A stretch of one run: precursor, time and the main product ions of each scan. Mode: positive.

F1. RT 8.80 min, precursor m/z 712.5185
[
(143.106, 37)
(226.949, 33)
(227.201, 100)
(253.095, 24)
(317.237, 25)
(328.163, 23)
(328.978, 25)
(392.864, 23)
(410.990, 25)
(443.127, 25)
(483.406, 27)
(631.478, 41)
(709.399, 24)
(712.527, 63)
]

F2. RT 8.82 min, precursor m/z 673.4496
[
(107.964, 1)
(136.078, 1)
(185.165, 1)
(201.130, 1)
(207.135, 1)
(287.936, 1)
(401.177, 1)
(501.306, 1)
(531.376, 1)
(653.508, 1)
(670.406, 1)
(670.493, 1)
(670.730, 1)
(673.449, 100)
]

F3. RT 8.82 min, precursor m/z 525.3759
[
(139.035, 1)
(166.053, 2)
(173.082, 2)
(207.207, 2)
(244.124, 2)
(246.165, 1)
(276.161, 2)
(342.202, 2)
(384.265, 2)
(455.764, 2)
(511.593, 2)
(522.596, 12)
(523.603, 7)
(525.375, 100)
]

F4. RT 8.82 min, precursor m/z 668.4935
[
(171.139, 51)
(173.144, 14)
(185.149, 18)
(199.167, 67)
(200.175, 20)
(262.983, 13)
(283.254, 12)
(304.191, 11)
(335.133, 13)
(343.089, 15)
(346.045, 12)
(601.124, 12)
(625.466, 12)
(668.499, 100)
]

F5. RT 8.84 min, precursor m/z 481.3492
[
(52.940, 5)
(151.005, 4)
(173.082, 4)
(221.119, 3)
(226.945, 5)
(291.232, 5)
(331.673, 4)
(372.977, 4)
(380.397, 4)
(433.221, 3)
(439.327, 4)
(441.294, 4)
(474.933, 4)
(481.350, 100)
]

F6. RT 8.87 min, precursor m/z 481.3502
[
(125.066, 3)
(166.058, 3)
(169.044, 2)
(173.047, 3)
(206.151, 3)
(256.313, 2)
(263.132, 3)
(294.139, 2)
(317.088, 2)
(402.848, 2)
(433.199, 2)
(441.292, 4)
(478.783, 2)
(481.348, 100)
]

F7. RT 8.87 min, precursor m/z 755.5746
[
(127.120, 9)
(129.877, 9)
(135.114, 9)
(143.084, 8)
(235.122, 9)
(298.040, 8)
(305.156, 11)
(354.290, 9)
(407.298, 11)
(710.401, 16)
(711.387, 24)
(713.404, 11)
(751.505, 8)
(755.576, 100)
]

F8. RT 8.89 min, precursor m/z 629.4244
[
(199.164, 2)
(288.929, 1)
(355.317, 1)
(375.282, 1)
(393.200, 1)
(457.275, 2)
(490.455, 1)
(541.354, 1)
(553.471, 1)
(595.845, 2)
(615.456, 2)
(626.420, 1)
(627.899, 2)
(629.423, 100)
]

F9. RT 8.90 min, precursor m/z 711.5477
[
(118.058, 4)
(154.158, 4)
(242.041, 4)
(261.129, 11)
(293.068, 4)
(306.263, 4)
(328.173, 4)
(367.092, 4)
(429.116, 4)
(445.989, 4)
(573.130, 4)
(651.859, 4)
(709.490, 8)
(711.546, 100)
]

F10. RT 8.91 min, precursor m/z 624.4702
[
(146.822, 21)
(171.136, 97)
(172.140, 35)
(199.168, 100)
(200.166, 50)
(266.276, 20)
(281.157, 20)
(287.200, 25)
(424.894, 28)
(469.867, 19)
(531.307, 19)
(590.493, 20)
(621.396, 20)
(624.467, 88)
]

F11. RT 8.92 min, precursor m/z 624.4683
[
(96.080, 53)
(171.138, 64)
(176.156, 47)
(184.075, 53)
(199.165, 100)
(220.935, 50)
(266.828, 43)
(277.181, 43)
(286.061, 44)
(485.317, 44)
(487.344, 46)
(529.872, 49)
(621.436, 64)
(624.477, 56)
]

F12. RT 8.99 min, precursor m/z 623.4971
[
(172.056, 1)
(173.074, 4)
(226.217, 1)
(226.969, 1)
(227.204, 2)
(310.117, 1)
(352.352, 1)
(423.322, 2)
(487.080, 1)
(531.353, 1)
(605.472, 2)
(621.408, 2)
(621.504, 1)
(623.496, 100)
]

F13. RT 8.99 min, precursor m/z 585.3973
[
(173.084, 3)
(199.170, 3)
(246.118, 2)
(328.227, 2)
(383.161, 2)
(383.933, 2)
(385.190, 3)
(443.278, 2)
(449.843, 3)
(514.717, 2)
(582.521, 4)
(583.337, 3)
(583.863, 5)
(585.396, 100)
]

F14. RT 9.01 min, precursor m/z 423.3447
[
(145.098, 7)
(177.129, 9)
(205.089, 8)
(220.926, 8)
(229.202, 7)
(257.187, 7)
(278.093, 8)
(282.143, 7)
(288.917, 12)
(293.119, 8)
(336.175, 7)
(340.234, 7)
(420.413, 7)
(423.344, 100)
]

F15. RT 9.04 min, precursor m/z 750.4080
[
(182.846, 11)
(226.953, 16)
(227.230, 10)
(274.029, 11)
(507.276, 11)
(565.003, 10)
(695.355, 14)
(708.954, 14)
(709.381, 100)
(710.383, 46)
(711.383, 91)
(712.383, 17)
(746.842, 13)
(747.512, 17)
]

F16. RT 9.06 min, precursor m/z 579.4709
[
(134.105, 1)
(227.201, 2)
(346.204, 1)
(354.260, 1)
(406.384, 1)
(433.295, 1)
(434.975, 1)
(460.270, 1)
(533.318, 1)
(539.458, 1)
(561.447, 2)
(576.428, 2)
(577.385, 1)
(579.470, 100)
]

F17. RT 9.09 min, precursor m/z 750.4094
[
(157.128, 12)
(168.065, 10)
(177.114, 10)
(237.107, 11)
(255.250, 11)
(270.975, 10)
(403.204, 12)
(625.331, 11)
(695.357, 12)
(709.381, 100)
(710.378, 42)
(711.378, 56)
(712.382, 17)
(713.374, 18)
]

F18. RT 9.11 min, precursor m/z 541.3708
[
(155.114, 4)
(159.123, 4)
(177.108, 3)
(215.097, 4)
(254.989, 3)
(311.184, 3)
(377.151, 3)
(397.272, 3)
(420.348, 3)
(507.317, 6)
(507.801, 3)
(539.258, 5)
(539.348, 12)
(541.370, 100)
]

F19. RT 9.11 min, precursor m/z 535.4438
[
(145.103, 7)
(171.133, 13)
(199.169, 14)
(210.111, 8)
(254.218, 7)
(301.175, 7)
(305.261, 8)
(331.941, 7)
(385.331, 7)
(409.201, 9)
(423.123, 9)
(484.892, 7)
(515.436, 7)
(535.443, 100)
]

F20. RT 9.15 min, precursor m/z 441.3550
[
(195.135, 3)
(211.125, 4)
(255.098, 3)
(277.108, 3)
(288.927, 3)
(328.925, 3)
(397.193, 3)
(399.123, 3)
(401.688, 3)
(421.332, 3)
(438.238, 4)
(439.230, 3)
(439.344, 3)
(441.355, 100)
]

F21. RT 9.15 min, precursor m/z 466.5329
[
(130.145, 8)
(152.090, 8)
(298.838, 6)
(313.181, 9)
(314.193, 6)
(356.208, 8)
(401.217, 8)
(461.540, 8)
(462.546, 6)
(463.263, 12)
(463.307, 16)
(463.781, 9)
(464.367, 6)
(466.534, 100)
]

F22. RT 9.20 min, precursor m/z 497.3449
[
(145.101, 6)
(226.950, 21)
(327.223, 6)
(353.688, 7)
(420.450, 6)
(439.190, 7)
(455.344, 6)
(494.310, 7)
(494.565, 72)
(494.812, 8)
(495.323, 14)
(495.568, 41)
(495.813, 7)
(497.344, 100)
]

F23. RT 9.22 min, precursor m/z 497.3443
[
(158.965, 8)
(226.952, 17)
(270.322, 7)
(344.181, 8)
(362.929, 11)
(403.840, 8)
(407.821, 7)
(494.318, 9)
(494.562, 81)
(494.992, 10)
(495.305, 12)
(495.457, 8)
(495.567, 49)
(497.345, 100)
]

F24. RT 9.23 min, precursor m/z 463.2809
[
(226.963, 100)
(242.295, 88)
(245.117, 65)
(267.277, 84)
(332.863, 72)
(334.095, 67)
(377.201, 60)
(393.200, 71)
(394.302, 72)
(460.391, 59)
(460.791, 69)
(461.326, 67)
]

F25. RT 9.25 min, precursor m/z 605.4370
[
(195.104, 47)
(280.253, 53)
(297.126, 50)
(333.193, 53)
(357.977, 47)
(418.978, 50)
(434.346, 47)
(526.469, 48)
(536.467, 52)
(536.739, 50)
(559.516, 100)
(560.522, 77)
(602.598, 61)
(603.530, 74)
]

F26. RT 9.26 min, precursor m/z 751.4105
[
(165.054, 8)
(176.144, 10)
(192.165, 9)
(206.093, 9)
(385.307, 9)
(651.625, 9)
(709.261, 9)
(709.529, 100)
(710.537, 39)
(711.532, 78)
(712.538, 31)
(713.542, 9)
(747.596, 15)
(748.592, 10)
]

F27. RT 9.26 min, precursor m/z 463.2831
[
(159.002, 78)
(178.157, 91)
(186.062, 100)
(232.084, 75)
(253.238, 75)
(258.086, 71)
(287.235, 87)
(374.346, 75)
(398.425, 76)
(419.475, 78)
(421.312, 95)
(425.034, 84)
(425.440, 75)
(461.431, 100)
]

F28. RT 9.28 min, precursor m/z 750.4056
[
(191.171, 9)
(208.946, 7)
(300.995, 7)
(325.122, 7)
(476.486, 7)
(482.291, 8)
(521.589, 9)
(693.489, 7)
(709.531, 100)
(710.537, 33)
(711.538, 27)
(712.534, 16)
(747.601, 15)
(748.604, 19)
]

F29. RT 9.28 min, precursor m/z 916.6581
[
(171.174, 98)
(208.155, 29)
(226.997, 25)
(227.248, 100)
(259.229, 34)
(363.231, 27)
(441.193, 32)
(442.973, 28)
(528.215, 26)
(561.444, 25)
(738.343, 28)
(780.660, 26)
(781.038, 27)
(891.941, 31)
]

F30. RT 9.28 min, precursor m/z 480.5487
[
(141.122, 69)
(229.255, 60)
(260.001, 71)
(274.229, 88)
(331.034, 67)
(338.207, 69)
(356.160, 95)
(413.379, 71)
(431.902, 90)
(477.382, 100)
(478.399, 66)
]

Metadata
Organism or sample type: Cyanobacteria
Acquired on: maXis
Study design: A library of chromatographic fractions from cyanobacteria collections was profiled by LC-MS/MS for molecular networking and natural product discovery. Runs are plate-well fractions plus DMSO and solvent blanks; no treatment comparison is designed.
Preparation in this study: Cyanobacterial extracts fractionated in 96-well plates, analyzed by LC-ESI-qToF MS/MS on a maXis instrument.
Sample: method: LC-ESI-qToF MS/MS, maXis
Data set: Cyanobacteria
